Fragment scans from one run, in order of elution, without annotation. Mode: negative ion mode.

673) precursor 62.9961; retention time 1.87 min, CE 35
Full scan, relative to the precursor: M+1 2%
picco 60.9920 int. 6
picco 62.9961 int. 999

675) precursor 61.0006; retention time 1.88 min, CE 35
picco 60.9919 int. 999

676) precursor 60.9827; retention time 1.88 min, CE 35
picco 60.9918 int. 999

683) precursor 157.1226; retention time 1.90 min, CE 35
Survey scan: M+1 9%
picco 65.0133 int. 27
picco 78.9722 int. 17
picco 79.9800 int. 24
picco 90.9702 int. 26
picco 92.0493 int. 35
picco 93.0528 int. 300
picco 115.0288 int. 20
picco 130.0400 int. 59
picco 157.1226 int. 999

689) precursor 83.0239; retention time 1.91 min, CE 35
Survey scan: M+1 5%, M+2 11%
picco 52.0530 int. 15
picco 59.9092 int. 16
picco 67.0627 int. 15
picco 68.0004 int. 33
picco 83.0239 int. 999

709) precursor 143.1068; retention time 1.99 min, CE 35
picco 62.9670 int. 21
picco 63.2277 int. 26
picco 87.1680 int. 24
picco 93.3872 int. 21
picco 98.8316 int. 25
picco 103.6541 int. 22
picco 110.7764 int. 26
picco 125.4175 int. 27
picco 143.1067 int. 999

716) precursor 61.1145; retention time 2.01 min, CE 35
picco 60.9919 int. 999

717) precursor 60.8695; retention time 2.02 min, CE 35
picco 60.9919 int. 999

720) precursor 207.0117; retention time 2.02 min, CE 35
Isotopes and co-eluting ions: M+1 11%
picco 79.9561 int. 40
picco 143.0492 int. 184
picco 207.0117 int. 999

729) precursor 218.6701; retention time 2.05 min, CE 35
picco 52.5511 int. 785
picco 53.1691 int. 958
picco 53.1986 int. 777
picco 53.3860 int. 768
picco 56.0956 int. 826
picco 58.1035 int. 818
picco 65.2584 int. 847
picco 70.6680 int. 841
picco 123.4620 int. 999
picco 144.3688 int. 802

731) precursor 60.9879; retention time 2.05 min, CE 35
picco 60.9668 int. 6
picco 60.9919 int. 999

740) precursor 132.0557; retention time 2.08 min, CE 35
picco 50.9154 int. 235
picco 59.9019 int. 249
picco 59.9547 int. 224
picco 67.0290 int. 616
picco 91.0290 int. 850
picco 98.8622 int. 237
picco 105.1277 int. 249
picco 111.1329 int. 237
picco 115.1152 int. 262
picco 132.0557 int. 999

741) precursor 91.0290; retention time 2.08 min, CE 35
picco 50.0024 int. 280
picco 59.9661 int. 126
picco 74.9896 int. 999
picco 91.0290 int. 536

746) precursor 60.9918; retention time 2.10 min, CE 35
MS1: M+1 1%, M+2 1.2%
picco 60.9918 int. 999

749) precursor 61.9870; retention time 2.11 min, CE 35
picco 60.9919 int. 8
picco 61.9872 int. 999
picco 61.9952 int. 510

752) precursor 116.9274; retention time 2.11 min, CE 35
picco 99.9246 int. 244
picco 116.9274 int. 999

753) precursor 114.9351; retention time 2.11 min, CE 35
picco 51.0771 int. 14
picco 71.0127 int. 14
picco 71.0490 int. 29
picco 97.9301 int. 110
picco 114.9355 int. 999

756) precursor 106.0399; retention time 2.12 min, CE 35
picco 64.0180 int. 158
picco 65.0133 int. 197
picco 106.0399 int. 999

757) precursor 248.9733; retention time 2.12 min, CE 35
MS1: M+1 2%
picco 217.7902 int. 13
picco 248.9731 int. 999

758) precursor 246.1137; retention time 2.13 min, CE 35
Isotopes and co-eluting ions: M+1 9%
picco 202.1232 int. 999

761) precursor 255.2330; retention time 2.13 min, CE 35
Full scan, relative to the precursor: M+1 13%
picco 54.0411 int. 8
picco 61.8845 int. 8
picco 115.1263 int. 9
picco 136.9141 int. 9
picco 255.2330 int. 999

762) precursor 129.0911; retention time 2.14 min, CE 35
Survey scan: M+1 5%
picco 71.9282 int. 17
picco 109.8644 int. 17
picco 116.9948 int. 15
picco 129.0911 int. 999

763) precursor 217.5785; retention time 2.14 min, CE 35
picco 51.4516 int. 817
picco 51.5158 int. 715
picco 53.0368 int. 798
picco 65.3128 int. 688
picco 72.3147 int. 814
picco 82.4517 int. 805
picco 85.1881 int. 999
picco 150.0483 int. 906

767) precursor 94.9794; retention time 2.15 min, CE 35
picco 76.9688 int. 999
picco 94.9794 int. 450

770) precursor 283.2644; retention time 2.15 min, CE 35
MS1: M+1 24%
picco 75.0727 int. 9
picco 93.0953 int. 9
picco 96.0916 int. 9
picco 128.1252 int. 9
picco 170.0797 int. 10
picco 217.0075 int. 87
picco 217.0219 int. 56
picco 283.2643 int. 999

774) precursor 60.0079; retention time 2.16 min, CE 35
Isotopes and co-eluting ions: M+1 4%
picco 59.9840 int. 401
picco 60.0078 int. 999

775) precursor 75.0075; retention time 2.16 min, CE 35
picco 50.0064 int. 147
picco 59.9661 int. 807
picco 64.8636 int. 137
picco 75.0076 int. 999

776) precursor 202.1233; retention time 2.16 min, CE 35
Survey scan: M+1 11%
picco 72.1005 int. 8
picco 120.0444 int. 15
picco 202.1232 int. 999

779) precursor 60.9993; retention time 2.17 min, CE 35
picco 60.9919 int. 999

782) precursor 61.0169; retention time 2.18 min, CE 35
picco 60.9918 int. 999

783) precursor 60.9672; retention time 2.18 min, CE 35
picco 60.9919 int. 999

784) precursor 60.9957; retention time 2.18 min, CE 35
picco 60.9668 int. 6
picco 60.9918 int. 999

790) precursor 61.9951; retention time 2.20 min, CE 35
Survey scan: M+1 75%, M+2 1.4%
picco 60.9919 int. 8
picco 61.9872 int. 999
picco 61.9952 int. 481

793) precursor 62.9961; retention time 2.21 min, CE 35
picco 62.9961 int. 999

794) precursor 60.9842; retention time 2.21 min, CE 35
picco 60.9919 int. 999

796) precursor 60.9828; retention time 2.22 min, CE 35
picco 60.9919 int. 999

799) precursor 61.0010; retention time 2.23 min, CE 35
picco 60.9919 int. 999

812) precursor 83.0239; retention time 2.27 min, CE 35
picco 68.0002 int. 15
picco 83.0239 int. 999

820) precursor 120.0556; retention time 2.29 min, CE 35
picco 61.9144 int. 57
picco 65.0133 int. 63
picco 120.0556 int. 999

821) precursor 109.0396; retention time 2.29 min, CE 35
picco 58.0286 int. 114
picco 67.0289 int. 999
picco 68.0129 int. 114
picco 82.0286 int. 187
picco 109.0395 int. 483

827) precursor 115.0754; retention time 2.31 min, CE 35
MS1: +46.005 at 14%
picco 54.9559 int. 21
picco 71.0490 int. 44
picco 83.1065 int. 24
picco 97.9302 int. 79
picco 115.0753 int. 999

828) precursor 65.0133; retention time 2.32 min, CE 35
picco 57.2744 int. 26
picco 58.7170 int. 24
picco 63.1523 int. 21
picco 65.0133 int. 999

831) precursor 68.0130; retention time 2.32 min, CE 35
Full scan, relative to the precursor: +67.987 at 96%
picco 50.0024 int. 695
picco 52.9706 int. 39
picco 65.9972 int. 43
picco 68.0129 int. 999

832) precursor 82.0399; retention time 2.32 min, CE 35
picco 57.0429 int. 82
picco 65.9974 int. 107
picco 66.0086 int. 188
picco 82.0399 int. 999

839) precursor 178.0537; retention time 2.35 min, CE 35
picco 79.9561 int. 114
picco 178.0536 int. 999

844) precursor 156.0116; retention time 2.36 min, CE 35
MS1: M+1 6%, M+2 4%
picco 78.9721 int. 41
picco 79.9800 int. 53
picco 92.0494 int. 686
picco 156.0116 int. 999

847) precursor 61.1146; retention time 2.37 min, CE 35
picco 60.9919 int. 999

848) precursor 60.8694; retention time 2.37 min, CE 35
picco 60.9919 int. 999

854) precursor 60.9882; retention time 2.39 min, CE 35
picco 60.9919 int. 999

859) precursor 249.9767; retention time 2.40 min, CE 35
picco 96.0940 int. 21
picco 108.9676 int. 19
picco 119.9479 int. 21
picco 199.0950 int. 20
picco 249.9773 int. 999

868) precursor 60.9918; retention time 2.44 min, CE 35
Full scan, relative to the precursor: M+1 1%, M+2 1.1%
picco 60.9919 int. 999

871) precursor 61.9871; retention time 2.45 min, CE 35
picco 60.9919 int. 8
picco 61.9872 int. 999
picco 61.9952 int. 496

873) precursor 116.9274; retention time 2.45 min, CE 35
picco 73.0283 int. 10
picco 99.9246 int. 236
picco 116.9274 int. 999

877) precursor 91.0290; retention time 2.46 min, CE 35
picco 50.0024 int. 268
picco 59.9660 int. 135
picco 74.9896 int. 999
picco 91.0290 int. 628

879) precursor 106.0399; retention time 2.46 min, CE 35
picco 64.0181 int. 140
picco 65.0133 int. 195
picco 66.9156 int. 15
picco 78.9699 int. 16
picco 106.0399 int. 999

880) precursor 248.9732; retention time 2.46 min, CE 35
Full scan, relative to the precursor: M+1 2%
picco 248.9732 int. 999

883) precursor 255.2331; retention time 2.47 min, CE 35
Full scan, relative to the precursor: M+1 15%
picco 65.9058 int. 9
picco 88.9271 int. 9
picco 92.1276 int. 9
picco 153.9671 int. 8
picco 156.9247 int. 10
picco 232.8969 int. 9
picco 255.2329 int. 999

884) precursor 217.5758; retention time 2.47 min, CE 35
picco 55.8865 int. 818
picco 57.5934 int. 755
picco 61.6775 int. 793
picco 63.7128 int. 820
picco 153.4443 int. 915
picco 196.1085 int. 999

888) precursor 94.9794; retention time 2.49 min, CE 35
picco 76.9688 int. 999
picco 94.9794 int. 484

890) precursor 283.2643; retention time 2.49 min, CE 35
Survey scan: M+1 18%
picco 88.0882 int. 10
picco 107.0409 int. 10
picco 129.0028 int. 9
picco 138.9197 int. 9
picco 139.8945 int. 10
picco 163.9668 int. 10
picco 186.8593 int. 10
picco 189.8102 int. 9
picco 217.0117 int. 146
picco 283.2643 int. 999

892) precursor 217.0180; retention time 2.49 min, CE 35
picco 52.2653 int. 859
picco 62.7010 int. 912
picco 63.0634 int. 890
picco 65.5327 int. 962
picco 78.4914 int. 928
picco 78.8469 int. 819
picco 95.3401 int. 873
picco 108.4765 int. 816
picco 191.1342 int. 999
picco 213.5709 int. 957

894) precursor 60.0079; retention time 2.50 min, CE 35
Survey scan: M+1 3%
picco 59.9841 int. 331
picco 60.0079 int. 999

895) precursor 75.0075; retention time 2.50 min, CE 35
picco 54.1628 int. 127
picco 59.9660 int. 556
picco 60.3267 int. 113
picco 60.9593 int. 122
picco 66.0554 int. 110
picco 66.7212 int. 115
picco 68.4197 int. 114
picco 75.0075 int. 999

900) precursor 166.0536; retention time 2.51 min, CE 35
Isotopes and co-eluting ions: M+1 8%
picco 79.9562 int. 498
picco 80.9640 int. 54
picco 112.9361 int. 35
picco 166.0535 int. 999

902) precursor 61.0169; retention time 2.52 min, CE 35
picco 60.9918 int. 999

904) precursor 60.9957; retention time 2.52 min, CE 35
picco 60.9919 int. 999

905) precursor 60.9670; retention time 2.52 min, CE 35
picco 60.9919 int. 999

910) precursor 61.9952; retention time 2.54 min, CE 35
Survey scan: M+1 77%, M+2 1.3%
picco 60.9920 int. 8
picco 61.9872 int. 999
picco 61.9952 int. 506

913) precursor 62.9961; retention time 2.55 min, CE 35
picco 62.9961 int. 999

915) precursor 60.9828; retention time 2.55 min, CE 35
picco 60.9919 int. 999

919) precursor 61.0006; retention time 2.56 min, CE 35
picco 60.9919 int. 999

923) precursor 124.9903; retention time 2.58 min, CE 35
picco 96.9589 int. 999
picco 124.9903 int. 352

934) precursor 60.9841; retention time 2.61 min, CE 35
picco 60.9919 int. 999

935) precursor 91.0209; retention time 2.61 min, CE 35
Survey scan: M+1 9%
picco 59.9661 int. 102
picco 74.9895 int. 999
picco 91.0209 int. 158

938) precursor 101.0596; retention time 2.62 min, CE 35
picco 54.1245 int. 19
picco 73.6018 int. 22
picco 77.9261 int. 19
picco 101.0596 int. 999

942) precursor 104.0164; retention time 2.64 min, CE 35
picco 60.9740 int. 46
picco 69.8952 int. 20
picco 76.0214 int. 270
picco 104.0164 int. 999

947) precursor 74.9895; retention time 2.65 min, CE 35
picco 59.9660 int. 999
picco 74.9896 int. 637

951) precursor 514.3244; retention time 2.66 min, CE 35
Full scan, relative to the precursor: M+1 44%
picco 61.9871 int. 999

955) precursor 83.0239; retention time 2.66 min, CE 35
picco 77.9399 int. 18
picco 83.0239 int. 999

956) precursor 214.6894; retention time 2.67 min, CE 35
picco 53.9190 int. 309
picco 55.9077 int. 348
picco 66.9648 int. 999
picco 95.1112 int. 347
picco 113.9006 int. 329
picco 149.1154 int. 494
picco 160.1645 int. 356
picco 167.9438 int. 325
picco 189.9872 int. 336

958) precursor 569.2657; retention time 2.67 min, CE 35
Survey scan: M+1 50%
picco 116.9274 int. 999

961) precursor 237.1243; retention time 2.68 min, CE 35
picco 50.9327 int. 51
picco 99.0467 int. 49
picco 175.0796 int. 53
picco 193.1343 int. 178
picco 220.0438 int. 129
picco 220.0570 int. 316
picco 237.1242 int. 999

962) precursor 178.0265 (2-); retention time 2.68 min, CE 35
picco 84.7482 int. 44
picco 120.0205 int. 999
picco 136.0156 int. 105
picco 152.0105 int. 45
picco 196.0524 int. 60
picco 215.9445 int. 256
picco 215.9578 int. 493
picco 244.1626 int. 43
picco 284.0697 int. 68
picco 301.6845 int. 74

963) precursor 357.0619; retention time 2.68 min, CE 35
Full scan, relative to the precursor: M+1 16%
picco 121.0284 int. 999
picco 181.0652 int. 86
picco 225.0555 int. 44

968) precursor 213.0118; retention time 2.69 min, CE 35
picco 63.9612 int. 248
picco 64.9690 int. 680
picco 79.9562 int. 346
picco 92.0494 int. 109
picco 93.0527 int. 112
picco 142.0040 int. 108
picco 147.0999 int. 273
picco 149.1156 int. 432
picco 181.0304 int. 441
picco 213.0118 int. 999

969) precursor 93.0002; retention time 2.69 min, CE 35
picco 59.9661 int. 96
picco 61.9629 int. 101
picco 73.0102 int. 56
picco 74.9896 int. 908
picco 76.9864 int. 999
picco 93.0002 int. 912

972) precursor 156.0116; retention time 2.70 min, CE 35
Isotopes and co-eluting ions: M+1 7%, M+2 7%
picco 78.9721 int. 42
picco 79.9799 int. 54
picco 92.0494 int. 689
picco 156.0115 int. 999

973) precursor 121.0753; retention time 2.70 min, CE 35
picco 77.0383 int. 356
picco 93.0334 int. 999

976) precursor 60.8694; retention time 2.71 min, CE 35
picco 60.9918 int. 999

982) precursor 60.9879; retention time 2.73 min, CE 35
picco 60.9919 int. 999

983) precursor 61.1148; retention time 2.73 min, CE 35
picco 60.9919 int. 999

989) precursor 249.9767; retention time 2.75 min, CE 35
picco 56.0744 int. 22
picco 66.9421 int. 22
picco 78.8954 int. 21
picco 115.8693 int. 19
picco 149.9562 int. 19
picco 199.1562 int. 23
picco 204.2477 int. 22
picco 226.2342 int. 21
picco 228.1806 int. 22
picco 249.9775 int. 999

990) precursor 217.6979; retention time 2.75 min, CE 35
picco 50.4392 int. 801
picco 58.0238 int. 875
picco 59.1092 int. 839
picco 69.5827 int. 834
picco 71.1579 int. 983
picco 79.2669 int. 847
picco 105.4412 int. 999
picco 136.2981 int. 859
picco 136.6839 int. 847
picco 163.9674 int. 897

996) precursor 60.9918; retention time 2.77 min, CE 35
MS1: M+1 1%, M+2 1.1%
picco 60.9918 int. 999

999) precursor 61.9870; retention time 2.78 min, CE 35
picco 60.9919 int. 7
picco 61.9872 int. 999
picco 61.9952 int. 521

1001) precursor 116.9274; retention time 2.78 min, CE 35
picco 73.0283 int. 11
picco 99.9246 int. 245
picco 116.9274 int. 999

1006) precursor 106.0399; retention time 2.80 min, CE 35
picco 64.0180 int. 135
picco 65.0133 int. 198
picco 65.9871 int. 13
picco 69.9697 int. 13
picco 70.0340 int. 12
picco 79.0290 int. 12
picco 106.0399 int. 999

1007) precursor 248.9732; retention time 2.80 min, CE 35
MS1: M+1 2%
picco 248.9731 int. 999

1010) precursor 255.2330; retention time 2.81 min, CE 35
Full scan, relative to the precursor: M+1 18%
picco 79.0963 int. 14
picco 96.0828 int. 12
picco 145.1758 int. 13
picco 183.0062 int. 14
picco 255.2329 int. 999

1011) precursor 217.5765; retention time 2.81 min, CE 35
picco 50.6047 int. 772
picco 64.8703 int. 999
picco 65.1369 int. 794
picco 71.4532 int. 827
picco 85.5064 int. 756
picco 90.8058 int. 839
picco 106.9439 int. 996
picco 123.5413 int. 846
picco 204.2077 int. 971
picco 207.7545 int. 838

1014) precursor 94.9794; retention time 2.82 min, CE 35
picco 76.9688 int. 999
picco 94.9794 int. 454

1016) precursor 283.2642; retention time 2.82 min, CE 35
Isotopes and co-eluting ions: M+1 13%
picco 54.0401 int. 12
picco 66.0450 int. 13
picco 98.0235 int. 13
picco 108.9518 int. 17
picco 145.0056 int. 14
picco 217.0105 int. 179
picco 217.0232 int. 33
picco 271.8514 int. 15
picco 273.9489 int. 14
picco 283.2644 int. 999

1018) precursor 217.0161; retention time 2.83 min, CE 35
picco 53.9283 int. 790
picco 63.0906 int. 785
picco 70.9101 int. 978
picco 104.8962 int. 904
picco 123.0542 int. 845
picco 130.1309 int. 966
picco 152.9267 int. 999

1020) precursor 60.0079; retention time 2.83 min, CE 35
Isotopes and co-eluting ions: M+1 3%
picco 59.9840 int. 323
picco 60.0078 int. 999
picco 60.0324 int. 6

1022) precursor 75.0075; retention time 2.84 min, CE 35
picco 59.9660 int. 999

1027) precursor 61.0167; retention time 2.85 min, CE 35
picco 60.9919 int. 999

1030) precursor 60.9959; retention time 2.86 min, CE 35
picco 60.9919 int. 999

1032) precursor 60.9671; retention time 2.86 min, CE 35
picco 60.9918 int. 999

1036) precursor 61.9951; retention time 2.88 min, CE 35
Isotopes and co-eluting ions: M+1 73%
picco 60.9918 int. 9
picco 61.9871 int. 999
picco 61.9952 int. 530

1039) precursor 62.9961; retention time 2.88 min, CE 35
picco 62.9961 int. 999

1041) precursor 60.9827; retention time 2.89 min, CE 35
picco 60.9919 int. 999

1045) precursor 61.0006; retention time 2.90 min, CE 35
picco 60.9918 int. 999

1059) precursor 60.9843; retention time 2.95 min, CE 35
picco 60.9918 int. 999

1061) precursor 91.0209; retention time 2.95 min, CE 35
picco 59.9660 int. 121
picco 74.9895 int. 999
picco 91.0209 int. 138

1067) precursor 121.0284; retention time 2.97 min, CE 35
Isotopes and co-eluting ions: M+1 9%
picco 62.9313 int. 27
picco 68.9645 int. 27
picco 84.0858 int. 25
picco 90.9441 int. 27
picco 93.0334 int. 80
picco 121.0284 int. 999

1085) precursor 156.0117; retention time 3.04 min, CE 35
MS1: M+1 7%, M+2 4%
picco 78.9721 int. 45
picco 79.9800 int. 52
picco 92.0494 int. 693
picco 156.0116 int. 999

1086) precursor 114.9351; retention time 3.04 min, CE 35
picco 71.0127 int. 14
picco 71.0490 int. 25
picco 97.0283 int. 12
picco 97.9302 int. 51
picco 114.9354 int. 999

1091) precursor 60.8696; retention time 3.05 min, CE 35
picco 60.9918 int. 999

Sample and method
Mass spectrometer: Thermo Scientific Q Exactive
Run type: pooled QC
Run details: Pooled; material: Suspended Marine Particulate Matter; lc column type: HILIC; ms instrument: QE HF Orbitrap; dilution factor: 1
Data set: Glycine betaine uptake and metabolism in marine microbial communities
